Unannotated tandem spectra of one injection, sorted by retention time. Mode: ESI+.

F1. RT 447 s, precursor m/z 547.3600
{184.0785, 100}
{103.0456, 40}
{375.2054, 39}
{487.2805, 31}
{523.3380, 31}
{511.3316, 30}
{131.0753, 30}
{505.3189, 21}
{433.2362, 21}
{236.0802, 20}
{491.2861, 20}
{104.1144, 19}
{545.3159, 16}
{133.1059, 15}

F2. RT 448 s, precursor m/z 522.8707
{184.0775, 100}
{104.1119, 30}
{496.3314, 23}
{117.0956, 10}
{496.8365, 9}
{341.3059, 8}
{447.2525, 7}
{389.2162, 7}
{506.3598, 7}
{117.0591, 6}
{124.9993, 6}
{487.3248, 6}
{505.2983, 6}
{521.3520, 5}
{497.3387, 5}
{185.0804, 5}
{331.2078, 5}
{86.1009, 4}
{313.2046, 4}
{131.0762, 4}
{429.2812, 4}
{184.0462, 4}
{258.1179, 4}
{331.1742, 4}

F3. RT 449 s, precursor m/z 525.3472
{184.0778, 100}
{104.1124, 21}
{496.3340, 16}
{389.2142, 14}
{496.8326, 12}
{117.0980, 9}
{447.2534, 8}
{341.3062, 8}
{331.1766, 8}
{497.3286, 7}
{487.3171, 6}
{506.3604, 6}
{86.1004, 6}
{125.0046, 6}
{389.2478, 6}
{489.3318, 5}
{505.2925, 5}
{313.2002, 5}
{258.1043, 5}
{313.1651, 4}
{175.1376, 4}
{131.0746, 4}
{331.2123, 4}
{233.1808, 3}

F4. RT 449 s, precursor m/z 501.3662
{467.3133, 100}
{499.3778, 81}
{467.8099, 66}
{499.3293, 36}
{498.3235, 19}
{87.0477, 16}
{459.3438, 15}
{498.3722, 15}

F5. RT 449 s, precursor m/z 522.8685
{184.0772, 100}
{496.3333, 21}
{104.1108, 20}
{447.2579, 16}
{389.2175, 9}
{125.0049, 8}
{521.3098, 7}
{331.1748, 7}
{185.0849, 7}
{86.1006, 6}
{223.1158, 6}
{353.3090, 6}
{506.2918, 6}
{496.8315, 5}
{165.0890, 5}
{505.3010, 5}
{233.1780, 5}
{506.3584, 5}
{390.2108, 4}
{357.2612, 4}

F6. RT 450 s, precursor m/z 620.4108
{584.3849, 100}
{131.0735, 66}
{584.8850, 57}
{585.3868, 27}
{103.0802, 14}
{353.2029, 13}
{540.0079, 13}
{117.0965, 13}
{371.2188, 10}
{259.1371, 9}
{617.4053, 6}
{585.8860, 5}
{477.9880, 5}
{132.0770, 5}
{455.9882, 5}
{391.2330, 5}
{233.1816, 5}
{230.1216, 5}
{475.9973, 5}
{346.2043, 4}
{413.9840, 4}
{617.3401, 4}
{201.1019, 4}
{81.0373, 4}
{540.9934, 4}
{591.9040, 4}

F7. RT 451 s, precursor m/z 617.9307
{584.3853, 100}
{131.0742, 80}
{584.8871, 45}
{585.3835, 26}
{117.0942, 23}
{103.0792, 15}
{175.1366, 13}
{540.0062, 11}
{230.1213, 9}
{616.3791, 8}
{403.2311, 8}
{195.1230, 8}
{189.1158, 8}
{177.1183, 7}
{327.1799, 7}
{345.1881, 7}
{615.3475, 7}
{614.3969, 6}
{259.1534, 5}

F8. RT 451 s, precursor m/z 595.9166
{562.3696, 100}
{131.0754, 72}
{562.8734, 54}
{103.0801, 22}
{594.3450, 16}
{563.3752, 15}
{327.1786, 14}
{189.1162, 14}
{563.8815, 12}
{462.2680, 11}
{175.1335, 10}
{132.0779, 9}
{233.1781, 8}
{385.2249, 8}
{117.0955, 8}
{461.2818, 8}
{201.1003, 8}
{579.3707, 7}
{593.3633, 7}
{87.0499, 6}
{403.2406, 6}
{133.0817, 6}
{401.2254, 6}

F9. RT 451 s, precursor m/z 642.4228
{131.0742, 100}
{165.0956, 80}
{469.3662, 79}
{606.8956, 66}
{606.3986, 63}
{175.1355, 30}
{117.0961, 25}
{607.4034, 23}
{470.3718, 18}
{103.0801, 16}
{132.0777, 15}
{233.1786, 15}
{133.0907, 10}
{241.0338, 9}
{613.4010, 9}
{542.2466, 9}
{603.4191, 9}
{613.9047, 8}
{369.1805, 8}

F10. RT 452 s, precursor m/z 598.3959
{562.3710, 100}
{131.0742, 63}
{562.8734, 52}
{117.0958, 20}
{563.3681, 18}
{103.0799, 16}
{563.8776, 11}
{462.2753, 11}
{175.1392, 9}
{115.0781, 8}
{279.2349, 7}
{230.1202, 7}
{103.0456, 6}
{201.0976, 6}
{233.1788, 5}
{133.0915, 4}
{161.1366, 4}
{208.0647, 4}
{371.2384, 4}
{189.1175, 4}
{247.1548, 4}
{132.0743, 4}
{569.3891, 4}
{461.2672, 4}
{463.2876, 3}

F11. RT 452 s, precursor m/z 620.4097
{584.3826, 100}
{131.0745, 63}
{584.8838, 58}
{540.0103, 34}
{117.0952, 21}
{585.3846, 20}
{477.9872, 16}
{175.1355, 13}
{591.8950, 12}
{617.4122, 11}
{233.1732, 10}
{484.2455, 10}
{558.0154, 10}
{103.0446, 10}
{393.9666, 9}
{103.0808, 9}
{371.2151, 9}
{389.2526, 8}
{99.0884, 8}
{201.1010, 7}
{385.2258, 7}
{132.0775, 7}
{135.1220, 7}

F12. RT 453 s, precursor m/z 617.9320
{584.3867, 100}
{117.0954, 93}
{131.0733, 77}
{584.8817, 56}
{175.1340, 46}
{103.0798, 37}
{615.3937, 37}
{591.3953, 33}
{585.3871, 30}
{540.0082, 26}
{614.4001, 20}
{558.0232, 20}
{115.0798, 19}
{87.0487, 18}
{132.0766, 18}
{616.3749, 17}
{233.1767, 16}
{103.0435, 15}
{477.9908, 15}
{614.9084, 14}
{291.2281, 13}
{585.8882, 12}
{81.0368, 12}
{255.1646, 12}
{193.1106, 12}

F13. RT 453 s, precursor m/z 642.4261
{469.3632, 100}
{175.1375, 99}
{117.0952, 95}
{165.0961, 91}
{606.3939, 83}
{131.0747, 77}
{613.4005, 76}
{103.0438, 53}
{313.2023, 50}
{333.1573, 45}
{233.1786, 44}
{606.8853, 44}
{166.0996, 36}
{157.1090, 35}
{470.3649, 34}
{99.0848, 34}
{613.9018, 32}
{565.3221, 31}
{607.3949, 29}
{133.0900, 27}
{391.1897, 26}
{103.0797, 24}
{623.3739, 23}
{341.1229, 22}
{186.1259, 21}
{389.2556, 21}
{449.2348, 21}

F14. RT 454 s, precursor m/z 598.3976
{562.3711, 100}
{117.0945, 91}
{562.8757, 60}
{569.3815, 51}
{175.1373, 48}
{131.0750, 43}
{563.3748, 42}
{569.8784, 31}
{457.3329, 21}
{233.1796, 20}
{593.3447, 20}
{103.0434, 19}
{361.1846, 19}
{535.3058, 18}
{477.2688, 18}
{313.2020, 16}
{563.8695, 16}
{87.0482, 16}
{595.3043, 15}
{419.2256, 15}
{595.3829, 14}
{259.1427, 13}
{570.3802, 13}
{234.1862, 13}
{303.1499, 13}
{447.2945, 12}
{205.1096, 12}

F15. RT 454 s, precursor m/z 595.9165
{562.3712, 100}
{175.1364, 100}
{117.0940, 78}
{131.0743, 70}
{562.8677, 63}
{233.1776, 48}
{569.3749, 36}
{99.0848, 34}
{563.3787, 34}
{593.3644, 34}
{419.2281, 33}
{151.0803, 31}
{103.0436, 29}
{303.1449, 26}
{87.0488, 24}
{477.2675, 23}
{108.0906, 23}
{361.1818, 23}
{103.0795, 22}
{291.2222, 21}
{462.2642, 20}
{81.0377, 19}
{186.1251, 19}
{535.3105, 19}
{155.0392, 18}
{569.8809, 18}
{313.2022, 17}
{487.3362, 17}

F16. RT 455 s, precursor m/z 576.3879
{540.3590, 100}
{131.0750, 90}
{540.8528, 62}
{117.0953, 47}
{175.1362, 45}
{541.3669, 30}
{573.3484, 27}
{87.0508, 27}
{547.3643, 27}
{103.0422, 24}
{433.2375, 23}
{375.2021, 22}
{99.0840, 17}
{313.2000, 16}
{549.3261, 16}
{157.1238, 16}
{541.8592, 15}
{429.2865, 14}
{491.2861, 13}
{233.1789, 12}
{79.0712, 12}
{186.1271, 11}
{434.2423, 11}
{81.0362, 11}
{189.1131, 11}
{317.1571, 11}
{548.3762, 11}

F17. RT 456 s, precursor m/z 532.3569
{496.3328, 100}
{496.8354, 72}
{131.0749, 29}
{497.3366, 25}
{497.8410, 7}
{175.1363, 6}
{117.0947, 5}
{345.1873, 5}
{327.1835, 5}
{389.2547, 5}
{497.2815, 4}
{505.3352, 4}
{313.1945, 4}
{103.0796, 4}
{189.1183, 4}
{447.2901, 4}
{331.2096, 3}
{403.2315, 3}
{115.0820, 3}
{487.3373, 3}
{498.3505, 3}
{223.1319, 3}
{201.0990, 3}

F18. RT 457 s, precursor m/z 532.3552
{496.3312, 100}
{496.8358, 67}
{497.3332, 20}
{131.0749, 19}
{403.2325, 5}
{447.2955, 5}
{389.2482, 4}
{230.1255, 4}
{201.1011, 3}
{345.1944, 3}
{189.1152, 3}
{259.1315, 3}
{157.1097, 3}
{331.2108, 3}
{497.8401, 3}
{117.0917, 3}
{505.3282, 3}
{255.1594, 2}
{103.0803, 2}
{497.2790, 2}
{530.3834, 2}
{503.3130, 2}

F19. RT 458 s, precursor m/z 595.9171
{175.1358, 100}
{117.0961, 95}
{569.3799, 91}
{593.3494, 68}
{389.2551, 56}
{233.1786, 52}
{477.2645, 51}
{535.3065, 48}
{103.0454, 46}
{115.0800, 35}
{147.0694, 34}
{371.2367, 34}
{361.1840, 33}
{313.2011, 33}
{419.2277, 31}
{157.1081, 31}
{131.0743, 30}
{569.8812, 30}
{592.3868, 27}
{462.2737, 25}
{157.1296, 24}
{562.3735, 23}
{478.2704, 22}
{447.2950, 21}
{303.1498, 20}
{343.1758, 19}
{420.2243, 19}
{505.3341, 19}

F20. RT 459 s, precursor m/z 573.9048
{433.2466, 100}
{175.1379, 89}
{117.0949, 89}
{547.3679, 83}
{103.0431, 73}
{235.2082, 67}
{375.2022, 59}
{157.1258, 54}
{491.2817, 47}
{549.3290, 47}
{233.1774, 46}
{253.2178, 42}
{389.2461, 38}
{276.0727, 37}
{161.0860, 34}
{105.0747, 34}
{317.1626, 32}
{547.8659, 31}
{540.3560, 30}
{570.8866, 30}
{371.2404, 30}
{131.0750, 29}
{492.2894, 28}
{217.1989, 28}
{153.1311, 26}
{313.1975, 25}
{135.1207, 24}
{571.3718, 24}

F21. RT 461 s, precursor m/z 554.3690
{525.3520, 100}
{145.0924, 73}
{117.0979, 60}
{525.8541, 59}
{518.3473, 46}
{505.2984, 46}
{447.2481, 41}
{175.1380, 37}
{331.2033, 35}
{389.2539, 32}
{487.3206, 32}
{331.1720, 30}
{389.2073, 29}
{313.1964, 26}
{313.2686, 25}
{429.2755, 25}
{157.1252, 22}
{234.1781, 21}
{313.1764, 21}
{506.3179, 21}
{526.3474, 21}
{157.1100, 20}
{186.1389, 19}

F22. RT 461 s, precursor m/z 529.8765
{496.3330, 100}
{496.8398, 54}
{131.0757, 47}
{117.0954, 32}
{497.3338, 17}
{115.0780, 10}
{89.0619, 10}
{87.0465, 9}

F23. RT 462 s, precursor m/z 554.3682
{525.3510, 100}
{525.8564, 68}
{389.2216, 63}
{505.2991, 62}
{117.0966, 60}
{145.0916, 59}
{447.2560, 59}
{175.1378, 56}
{526.3566, 53}
{313.2744, 52}
{313.1972, 50}
{331.1711, 32}
{117.0579, 28}
{157.1079, 25}
{87.0488, 21}
{223.1136, 20}
{135.1192, 20}
{448.2667, 20}
{233.1773, 18}
{331.2082, 18}
{371.2042, 18}
{81.0348, 18}

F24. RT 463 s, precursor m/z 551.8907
{525.3568, 100}
{117.0951, 79}
{175.1358, 46}
{447.2618, 45}
{331.1752, 35}
{505.3042, 28}
{117.0570, 27}
{389.2217, 27}
{525.8490, 25}
{526.3530, 21}
{313.2729, 19}
{233.1775, 18}
{313.1977, 16}
{81.0372, 16}
{505.3489, 16}
{135.0888, 15}
{506.3019, 13}
{157.1092, 13}
{429.2841, 13}
{331.2627, 12}

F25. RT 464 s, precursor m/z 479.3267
{165.0948, 100}
{95.0903, 47}
{395.2544, 40}
{133.0907, 38}
{187.0450, 33}
{327.2009, 31}

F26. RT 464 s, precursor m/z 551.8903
{525.3527, 100}
{447.2601, 65}
{389.2116, 52}
{525.8563, 50}
{131.0771, 45}
{331.1754, 34}
{331.2113, 32}
{505.2992, 30}
{390.2291, 27}
{255.1622, 25}
{117.0581, 24}
{505.3466, 24}
{117.0939, 22}
{313.2786, 20}
{429.2505, 18}

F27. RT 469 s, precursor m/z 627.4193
{117.0949, 100}
{175.1370, 87}
{598.4042, 56}
{419.2254, 52}
{477.2635, 49}
{103.0427, 46}
{361.1882, 38}
{313.2006, 36}
{593.3563, 35}
{233.1773, 34}
{535.3072, 33}
{186.1281, 30}
{331.2136, 30}
{99.0847, 28}
{335.1906, 28}
{389.2532, 27}
{598.9010, 26}
{447.2978, 22}
{429.2833, 21}
{157.1267, 20}
{115.0808, 20}
{317.1779, 18}
{87.0488, 17}
{371.2472, 17}
{303.1450, 17}
{147.0685, 17}
{108.0932, 17}
{131.0743, 16}

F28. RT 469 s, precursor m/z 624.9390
{622.0294, 100}
{117.0957, 35}
{175.1370, 27}
{361.1824, 18}
{623.0318, 16}
{598.4005, 13}
{99.0849, 13}
{593.3508, 12}
{103.0451, 11}
{598.9055, 11}
{419.2294, 11}
{157.1253, 11}
{157.1077, 10}
{233.1770, 10}
{477.2681, 10}
{535.3090, 9}
{540.0101, 9}
{186.1281, 9}
{147.0687, 8}
{331.2150, 8}
{335.1930, 7}
{108.0922, 7}
{313.2019, 7}
{87.0507, 7}
{389.2544, 6}
{131.0718, 6}
{621.4142, 5}
{621.4802, 5}

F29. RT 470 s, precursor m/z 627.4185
{117.0952, 100}
{175.1360, 85}
{103.0444, 60}
{535.3090, 55}
{233.1767, 53}
{389.2535, 49}
{593.3527, 46}
{361.1840, 44}
{477.2679, 43}
{598.4017, 38}
{419.2274, 36}
{313.2017, 36}
{87.0490, 32}
{131.0743, 30}
{331.2237, 30}
{186.1286, 27}
{255.1569, 25}
{99.0828, 23}
{420.2333, 23}
{205.1118, 23}
{594.3540, 23}
{157.1073, 20}
{147.0702, 19}
{505.3267, 19}
{487.3240, 19}
{303.1406, 18}
{447.2953, 17}
{157.1233, 17}

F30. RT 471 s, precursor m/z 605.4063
{165.0955, 100}
{117.0948, 56}
{175.1369, 44}
{576.3859, 43}
{433.2397, 42}
{375.2037, 38}
{549.3228, 33}
{389.2534, 32}
{491.2867, 31}
{317.1614, 29}
{313.1980, 27}
{233.1767, 25}
{99.0851, 24}
{103.0434, 20}
{161.0870, 19}
{186.1302, 18}
{87.0492, 18}
{602.3793, 17}
{331.2131, 16}
{603.3901, 15}
{471.3432, 15}
{447.2885, 14}
{487.3291, 14}
{492.2866, 14}
{371.2438, 13}
{569.3796, 13}
{505.3357, 13}
{576.8851, 13}

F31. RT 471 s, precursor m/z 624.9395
{622.0302, 100}
{117.0957, 22}
{623.0314, 19}
{175.1365, 11}
{540.0074, 10}
{598.4035, 7}
{621.9214, 7}
{593.3577, 7}
{419.2306, 6}
{233.1775, 6}
{389.2536, 6}
{142.9428, 6}
{477.2685, 6}
{447.2993, 5}
{147.0701, 5}
{103.0453, 5}
{535.3074, 5}
{157.1266, 5}
{361.1854, 5}
{331.2143, 5}
{621.4183, 4}
{255.1589, 4}
{415.9655, 4}
{623.3790, 3}
{131.0736, 3}
{157.1049, 3}
{598.9120, 3}
{591.3933, 3}

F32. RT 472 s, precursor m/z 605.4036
{117.0945, 100}
{491.2849, 77}
{165.0952, 72}
{375.1983, 59}
{576.3892, 56}
{175.1356, 53}
{433.2456, 47}
{576.8903, 43}
{603.4223, 36}
{389.2523, 32}
{161.0859, 32}
{549.3304, 31}
{459.2500, 30}
{103.0419, 29}
{313.2057, 29}
{602.3942, 26}
{157.1048, 24}
{233.1753, 24}
{550.3313, 24}
{577.3962, 23}
{265.0474, 23}
{603.3381, 22}
{99.0845, 22}
{505.3363, 21}
{434.2495, 20}
{317.1627, 20}
{131.0720, 19}
{255.1621, 18}

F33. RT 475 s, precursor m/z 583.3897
{554.3771, 100}
{389.2163, 69}
{117.0958, 65}
{175.1385, 62}
{563.3436, 47}
{145.0892, 47}
{554.8734, 46}
{447.2618, 46}
{117.0589, 42}
{339.2960, 37}
{555.3695, 37}
{331.1778, 36}
{389.2448, 36}
{505.3073, 35}
{331.2130, 34}
{233.1818, 31}
{313.1993, 28}
{371.2427, 25}
{255.1621, 21}
{131.0756, 20}
{157.1063, 19}
{564.3369, 17}
{506.2993, 16}
{175.0964, 16}
{186.1240, 16}
{313.1616, 16}
{146.0638, 15}
{547.3764, 15}

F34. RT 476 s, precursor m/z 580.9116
{554.3733, 100}
{175.1364, 98}
{389.2154, 67}
{117.0949, 61}
{554.8763, 58}
{447.2581, 52}
{505.2961, 38}
{563.3405, 37}
{579.3505, 35}
{117.0584, 34}
{87.0504, 34}
{313.2017, 33}
{371.2457, 32}
{255.1650, 31}
{331.1774, 30}
{331.2106, 29}
{390.2228, 28}
{233.1755, 28}
{131.0746, 25}
{157.1247, 25}
{555.3798, 25}
{389.2553, 24}
{554.8363, 24}
{339.2887, 23}
{118.0993, 22}
{145.0912, 22}
{545.3632, 19}
{157.1071, 16}

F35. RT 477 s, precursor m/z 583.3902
{554.3765, 100}
{505.3026, 75}
{554.8760, 72}
{563.3439, 62}
{389.2160, 59}
{447.2590, 56}
{117.0957, 48}
{145.0899, 44}
{339.2920, 43}
{131.0758, 39}
{175.1362, 35}
{255.1614, 33}
{555.3911, 31}
{331.2086, 30}
{157.1098, 28}
{117.0583, 26}
{340.2989, 17}
{371.2350, 17}
{121.1060, 16}

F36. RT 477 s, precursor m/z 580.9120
{554.8737, 100}
{554.3731, 99}
{117.0953, 85}
{175.1371, 85}
{447.2611, 80}
{505.2970, 79}
{145.0895, 69}
{389.2192, 67}
{555.3799, 64}
{331.2133, 57}
{563.3507, 54}
{339.2901, 50}
{313.1993, 47}
{115.0812, 45}
{175.1003, 41}
{131.0753, 40}
{331.1738, 37}
{117.0591, 37}
{233.1788, 34}
{543.8345, 34}
{340.2943, 33}
{429.2783, 28}
{186.1243, 27}
{578.3807, 27}
{255.1609, 26}

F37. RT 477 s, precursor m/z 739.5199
{737.4885, 100}
{737.9892, 83}
{459.3600, 26}
{263.1426, 25}
{86.1016, 20}
{116.0752, 15}
{120.0857, 14}
{460.3611, 9}
{175.1372, 8}
{117.0971, 8}
{233.1708, 7}
{264.1447, 5}
{346.2751, 4}
{261.1628, 4}
{108.0910, 4}
{477.3734, 4}
{336.2911, 3}
{736.4771, 3}
{157.1266, 3}
{115.0803, 3}
{364.2856, 3}
{99.0856, 3}
{137.1126, 3}
{389.2592, 2}
{133.0909, 2}
{186.1263, 2}
{505.3351, 2}
{87.0486, 2}

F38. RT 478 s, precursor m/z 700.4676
{117.0966, 100}
{175.1360, 73}
{681.4039, 29}
{391.1968, 28}
{671.4570, 28}
{186.1281, 26}
{447.2957, 25}
{157.1270, 24}
{233.1766, 24}
{131.0745, 24}
{313.2051, 24}
{333.1550, 21}
{103.0434, 21}
{623.3645, 20}
{389.2553, 20}
{565.3220, 19}
{157.1088, 18}
{99.0857, 17}
{176.1396, 16}
{449.2389, 16}
{505.3334, 16}
{671.9510, 15}
{115.0816, 15}
{81.0362, 15}
{507.2737, 15}
{682.4012, 14}
{197.1201, 14}
{133.0897, 13}

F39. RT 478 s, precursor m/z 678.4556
{117.0957, 100}
{175.1366, 88}
{637.3856, 48}
{233.1798, 43}
{157.1091, 35}
{521.2914, 31}
{103.0435, 30}
{115.0806, 28}
{389.2503, 27}
{649.4329, 26}
{405.2119, 25}
{131.0741, 24}
{186.1296, 23}
{347.1751, 22}
{463.2603, 22}
{313.1992, 22}
{99.0856, 20}
{371.2442, 19}
{579.3284, 19}
{108.0903, 17}
{447.2958, 17}
{642.4293, 16}
{331.2027, 15}
{255.1605, 15}
{291.2187, 15}
{580.3390, 14}
{676.4719, 14}
{429.2931, 13}

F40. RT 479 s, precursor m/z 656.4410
{117.0954, 100}
{175.1366, 60}
{131.0753, 52}
{233.1782, 41}
{477.2629, 33}
{103.0444, 33}
{593.3507, 33}
{99.0852, 32}
{361.1859, 31}
{389.2556, 31}
{627.4198, 30}
{620.4098, 30}
{313.2000, 27}
{419.2240, 26}
{651.3867, 24}
{205.1103, 23}
{186.1283, 22}
{447.2986, 20}
{535.3105, 19}
{621.4177, 19}
{137.1129, 18}
{176.1399, 16}
{81.0367, 15}
{627.9223, 14}
{115.0821, 14}
{291.2209, 13}
{101.1017, 13}
{87.0508, 13}

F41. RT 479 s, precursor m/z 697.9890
{117.0955, 100}
{694.4648, 96}
{175.1376, 92}
{103.0438, 59}
{389.2532, 46}
{449.2389, 39}
{233.1761, 37}
{694.9717, 35}
{235.1235, 34}
{565.3222, 32}
{186.1311, 30}
{681.4042, 29}
{115.0799, 29}
{623.3600, 27}
{313.2008, 25}
{391.1972, 23}
{447.2969, 21}
{158.0808, 21}
{133.0903, 21}
{87.0492, 19}
{671.9453, 19}
{157.1040, 18}
{99.0859, 18}
{671.4445, 18}
{333.1560, 18}
{566.3358, 18}
{157.1259, 18}
{695.4655, 16}

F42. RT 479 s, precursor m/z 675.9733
{117.0958, 100}
{175.1367, 79}
{233.1771, 53}
{115.0801, 51}
{103.0452, 50}
{87.0485, 45}
{649.9340, 40}
{447.2929, 33}
{637.3770, 32}
{463.2540, 32}
{157.1064, 29}
{157.1274, 29}
{521.3033, 29}
{649.4379, 28}
{672.4454, 28}
{579.3382, 28}
{313.1977, 24}
{99.0870, 23}
{406.2168, 22}
{137.1122, 20}
{331.2123, 20}
{131.0728, 20}
{291.2178, 20}
{215.1481, 19}
{405.2118, 18}
{672.9561, 18}
{186.1301, 17}
{371.2393, 16}

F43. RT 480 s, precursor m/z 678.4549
{117.0956, 100}
{175.1369, 61}
{649.4346, 48}
{313.1988, 47}
{186.1276, 46}
{637.3777, 46}
{103.0449, 43}
{405.2101, 39}
{389.2497, 37}
{521.2968, 36}
{233.1781, 34}
{347.1747, 33}
{579.3362, 30}
{331.2117, 29}
{165.0885, 26}
{99.0838, 24}
{133.0924, 23}
{371.2381, 23}
{157.1266, 23}
{463.2557, 22}
{115.0790, 22}
{157.1092, 20}
{87.0493, 18}
{638.3801, 18}
{649.9321, 17}
{131.0733, 16}
{118.0980, 16}
{505.3349, 16}

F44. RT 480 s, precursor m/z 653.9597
{117.0963, 100}
{175.1377, 63}
{233.1786, 43}
{535.3095, 39}
{419.2271, 37}
{389.2513, 36}
{651.3915, 30}
{99.0856, 30}
{103.0424, 29}
{593.3506, 28}
{108.0904, 26}
{157.1264, 24}
{627.4225, 23}
{477.2626, 22}
{331.2116, 20}
{447.2951, 20}
{87.0487, 18}
{361.1825, 17}
{627.9160, 16}
{255.1640, 16}
{650.4225, 15}
{313.2009, 15}
{115.0788, 14}
{215.1466, 13}
{291.2213, 13}
{429.2847, 12}
{157.1071, 11}
{621.4263, 11}

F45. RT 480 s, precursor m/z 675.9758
{117.0964, 100}
{175.1373, 88}
{233.1795, 55}
{157.1255, 49}
{637.3742, 48}
{405.2118, 38}
{672.4418, 37}
{649.4382, 36}
{99.0856, 34}
{389.2564, 33}
{347.1685, 33}
{463.2510, 31}
{521.2998, 29}
{649.9363, 29}
{103.0446, 29}
{579.3317, 28}
{186.1279, 26}
{115.0797, 22}
{505.3364, 20}
{447.2945, 19}
{87.0497, 18}
{163.1044, 17}
{672.9546, 16}
{131.0769, 15}
{291.2203, 14}
{176.1393, 14}
{118.0951, 13}
{108.0904, 13}

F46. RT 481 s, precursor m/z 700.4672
{117.0949, 100}
{175.1363, 70}
{671.4427, 60}
{681.4036, 56}
{233.1802, 53}
{99.0850, 51}
{507.2828, 49}
{623.3625, 49}
{131.0750, 46}
{103.0434, 43}
{389.2550, 40}
{333.1578, 37}
{115.0807, 36}
{133.0898, 35}
{545.3710, 34}
{449.2378, 30}
{313.2025, 28}
{391.1944, 26}
{565.3312, 25}
{157.1067, 23}
{447.2933, 23}
{624.3673, 22}
{664.4164, 20}
{147.0680, 20}
{137.1119, 20}
{157.1266, 20}
{505.3281, 19}
{331.2140, 18}

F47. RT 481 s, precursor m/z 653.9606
{175.1371, 100}
{117.0949, 99}
{103.0436, 57}
{233.1784, 52}
{651.3924, 50}
{477.2685, 47}
{419.2266, 42}
{593.3527, 41}
{157.1271, 37}
{361.1859, 34}
{389.2537, 34}
{99.0843, 33}
{650.4377, 28}
{447.2920, 27}
{627.9213, 27}
{205.1099, 26}
{535.3052, 26}
{313.1990, 26}
{627.4205, 26}
{186.1271, 24}
{331.2127, 21}
{87.0493, 20}
{371.2428, 20}
{157.1067, 19}
{536.3140, 17}
{478.2694, 16}
{115.0799, 15}
{291.2148, 15}

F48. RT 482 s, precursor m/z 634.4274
{117.0963, 100}
{175.1369, 70}
{433.2434, 56}
{549.3208, 49}
{491.2866, 49}
{375.2028, 42}
{605.4107, 41}
{607.3665, 40}
{103.0437, 37}
{233.1781, 35}
{389.2562, 32}
{87.0488, 31}
{137.1111, 26}
{157.1262, 24}
{99.0846, 24}
{313.2009, 24}
{447.2894, 24}
{161.0870, 23}
{331.2126, 22}
{115.0810, 19}
{598.3987, 17}
{605.9108, 17}
{608.3752, 16}
{244.1722, 15}
{317.1585, 15}
{255.1584, 15}
{186.1275, 15}
{108.0863, 12}

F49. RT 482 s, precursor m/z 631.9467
{117.0958, 100}
{175.1355, 69}
{491.2832, 49}
{433.2430, 41}
{115.0800, 38}
{375.2015, 37}
{607.3639, 36}
{605.9147, 34}
{605.4089, 33}
{233.1801, 33}
{103.0436, 32}
{389.2543, 31}
{161.0850, 29}
{157.1254, 26}
{549.3233, 24}
{317.1582, 23}
{99.0859, 23}
{108.0901, 20}
{157.1057, 20}
{628.4188, 17}
{219.1257, 14}
{371.2411, 14}
{331.2180, 14}
{291.2178, 13}
{447.2872, 13}
{415.2308, 13}
{313.2016, 12}
{550.3370, 12}

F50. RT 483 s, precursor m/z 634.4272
{117.0967, 100}
{175.1378, 84}
{605.4047, 70}
{607.3645, 60}
{491.2836, 59}
{389.2518, 58}
{433.2387, 56}
{549.3201, 54}
{115.0808, 48}
{103.0443, 47}
{233.1777, 46}
{605.9080, 44}
{186.1275, 41}
{375.2006, 39}
{313.2035, 36}
{331.2106, 35}
{505.3321, 33}
{371.2433, 24}
{99.0848, 23}
{131.0748, 23}
{447.2970, 23}
{118.0949, 22}
{563.3763, 21}
{606.4114, 20}
{299.1484, 19}
{176.1416, 19}
{550.3282, 19}
{157.1243, 18}

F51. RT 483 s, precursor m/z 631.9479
{117.0958, 100}
{99.0853, 58}
{103.0432, 50}
{175.1373, 50}
{313.2042, 38}
{157.1273, 38}
{607.3633, 36}
{433.2411, 35}
{157.1068, 35}
{491.2798, 33}
{331.2127, 31}
{447.2921, 31}
{549.3258, 31}
{605.9174, 29}
{605.4091, 28}
{375.2002, 27}
{389.2529, 24}
{87.0493, 24}
{233.1787, 24}
{628.4297, 22}
{219.1274, 20}
{115.0809, 20}
{81.0361, 18}
{186.1263, 16}
{317.1572, 16}
{215.1505, 15}
{161.0830, 15}
{108.0923, 15}

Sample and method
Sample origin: Mus musculus
MS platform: impact
Study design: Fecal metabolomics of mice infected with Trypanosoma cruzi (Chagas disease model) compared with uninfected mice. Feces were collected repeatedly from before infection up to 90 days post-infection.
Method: LC-MS C18 positive ESI, maXis Impact
Treatment: uninfected control
Latitude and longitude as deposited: 32.84 N, 117.26 W
Infection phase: post
Time: day 49 post-infection
Material: feces
Health: healthy
Extract: 50% methanol
